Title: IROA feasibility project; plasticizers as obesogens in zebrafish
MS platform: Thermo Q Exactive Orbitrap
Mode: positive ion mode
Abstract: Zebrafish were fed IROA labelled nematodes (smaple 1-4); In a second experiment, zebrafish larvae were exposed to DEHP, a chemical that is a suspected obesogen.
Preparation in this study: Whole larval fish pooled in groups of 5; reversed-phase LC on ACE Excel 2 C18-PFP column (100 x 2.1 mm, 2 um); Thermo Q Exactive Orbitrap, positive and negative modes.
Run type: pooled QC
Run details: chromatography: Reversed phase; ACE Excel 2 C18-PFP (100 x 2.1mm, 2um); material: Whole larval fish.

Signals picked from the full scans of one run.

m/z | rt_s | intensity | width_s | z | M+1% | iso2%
120.024 | 126 | 1.5e5 | 18 | - | - | -
129.979 | 126 | 5.0e4 | 17 | - | - | -
195.968 | 126 | 8.3e4 | 16 | - | - | -
144.992 | 126 | 6.6e4 | 16 | - | - | -
102.970 | 127 | 3.0e5 | 17 | - | - | -
148.018 | 127 | 7.7e4 | 16 | - | - | -
145.000 | 127 | 4.3e4 | 16 | - | - | -
79.520 | 127 | 7.5e4 | 19 | - | - | -
148.977 | 127 | 2.3e5 | 16 | - | - | -
176.972 | 127 | 1.4e5 | 15 | - | - | -
137.987 | 127 | 1.1e5 | 18 | - | - | -
180.990 | 127 | 7.7e4 | 18 | - | - | -
183.988 | 127 | 7.3e4 | 17 | - | - | -
88.521 | 127 | 4.4e4 | 16 | - | - | -
106.992 | 127 | 4.1e4 | 18 | - | - | -
190.002 | 127 | 4.0e4 | 14 | - | - | -
154.967 | 127 | 3.5e4 | 18 | - | - | -
171.992 | 128 | 1.6e5 | 17 | 1 | 4 | -
116.966 | 128 | 1.1e5 | 18 | - | - | -
167.977 | 128 | 1.0e5 | 18 | - | - | -
90.977 | 128 | 7.6e4 | 19 | - | - | -
127.989 | 128 | 5.3e4 | 16 | - | - | -
87.026 | 128 | 5.0e4 | 1 | - | - | -
99.003 | 128 | 4.8e4 | 17 | - | - | -
154.941 | 128 | 3.6e4 | 16 | - | - | -
140.982 | 128 | 7.0e4 | 17 | - | - | -
169.976 | 128 | 4.9e4 | 17 | - | - | -
97.534 | 128 | 3.3e4 | 17 | - | - | -
81.521 | 129 | 3.2e5 | 18 | - | - | -
92.522 | 129 | 1.3e5 | 18 | - | - | -
91.024 | 129 | 6.3e4 | 17 | - | - | -
81.014 | 129 | 4.9e4 | 18 | - | - | -
142.962 | 129 | 4.6e4 | 17 | - | - | -
81.000 | 129 | 4.4e4 | 1 | - | - | -
130.966 | 129 | 1.8e5 | 18 | - | - | -
177.014 | 129 | 3.2e4 | 1 | - | - | -
90.006 | 129 | 1.7e5 | 1 | - | - | -
138.995 | 129 | 8.7e4 | 2 | - | - | -
103.050 | 129 | 7.2e4 | 20 | - | - | -
102.531 | 129 | 6.4e4 | 1 | - | - | -
258.971 | 129 | 5.5e4 | 3 | - | - | -
108.017 | 130 | 2.7e5 | 2 | - | - | -
225.010 | 130 | 5.4e4 | 3 | - | - | -
99.513 | 130 | 4.0e4 | 1 | - | - | -
115.050 | 130 | 3.3e4 | 19 | - | - | -
202.985 | 130 | 1.4e5 | 2 | - | - | -
208.995 | 130 | 8.5e4 | 2 | - | - | -
223.974 | 130 | 7.4e4 | 1 | - | - | -
224.972 | 130 | 7.4e4 | 2 | - | - | -
185.022 | 130 | 6.4e4 | 3 | - | - | -
122.529 | 130 | 5.8e4 | 3 | - | - | -
111.521 | 130 | 5.0e4 | 1 | - | - | -
165.016 | 130 | 4.3e4 | 1 | - | - | -
227.997 | 130 | 3.8e4 | 1 | - | - | -
226.001 | 130 | 1.7e5 | 3 | - | - | -
100.009 | 130 | 5.9e4 | 2 | - | - | -
236.998 | 130 | 3.9e4 | 1 | - | - | -
114.055 | 130 | 3.8e4 | 18 | - | - | -
121.521 | 130 | 3.8e4 | 1 | - | - | -
208.003 | 130 | 9.6e4 | 3 | - | - | -
120.522 | 130 | 8.0e4 | 1 | - | - | -
250.988 | 130 | 7.0e4 | 3 | - | - | -
118.506 | 130 | 6.8e4 | 2 | - | - | -
131.032 | 130 | 6.4e4 | 2 | - | - | -
213.016 | 130 | 4.7e4 | 2 | - | - | -
77.005 | 130 | 3.1e5 | 1 | - | - | -
192.023 | 130 | 7.9e4 | 7 | - | - | -
220.977 | 130 | 7.8e4 | 2 | - | - | -
141.072 | 130 | 6.1e4 | 5 | - | - | -
80.948 | 131 | 6.5e4 | 2 | - | - | -
184.974 | 131 | 5.9e4 | 4 | - | - | -
144.519 | 131 | 1.1e5 | 1 | - | - | -
96.006 | 131 | 1.8e5 | 3 | - | - | -
135.031 | 131 | 1.3e5 | 1 | - | - | -
134.533 | 131 | 1.6e5 | 3 | - | - | -
162.534 | 131 | 1.3e5 | 3 | - | - | -
267.031 | 131 | 1.2e5 | 1 | - | - | -
321.007 | 131 | 1.0e5 | 2 | - | - | -
151.508 | 131 | 9.5e4 | 4 | - | - | -
297.011 | 131 | 1.7e5 | 4 | - | - | -
107.061 | 131 | 1.4e5 | 3 | - | - | -
204.540 | 131 | 1.0e5 | 2 | - | - | -
162.990 | 131 | 9.0e4 | 1 | - | - | -
151.026 | 132 | 9.3e4 | 1 | - | - | -
330.042 | 132 | 3.0e5 | 5 | - | - | -
141.077 | 132 | 2.2e5 | 3 | - | - | -
319.009 | 132 | 2.0e5 | 6 | - | - | -
89.034 | 132 | 1.8e5 | 235 | - | - | -
287.009 | 132 | 1.4e5 | 4 | - | - | -
154.083 | 132 | 1.2e5 | 3 | - | - | -
88.026 | 132 | 1.0e5 | 4 | - | - | -
292.001 | 132 | 1.0e5 | 2 | - | - | -
289.051 | 132 | 2.9e5 | 5 | - | - | -
303.001 | 132 | 1.1e5 | 2 | - | - | -
294.004 | 132 | 4.6e4 | 5 | - | - | -
172.036 | 132 | 1.0e5 | 2 | - | - | -
130.984 | 132 | 5.6e4 | 3 | - | - | -
119.016 | 132 | 2.5e5 | 4 | - | - | -
135.030 | 132 | 1.6e5 | 1 | - | - | -
100.039 | 132 | 1.5e5 | 237 | - | - | -
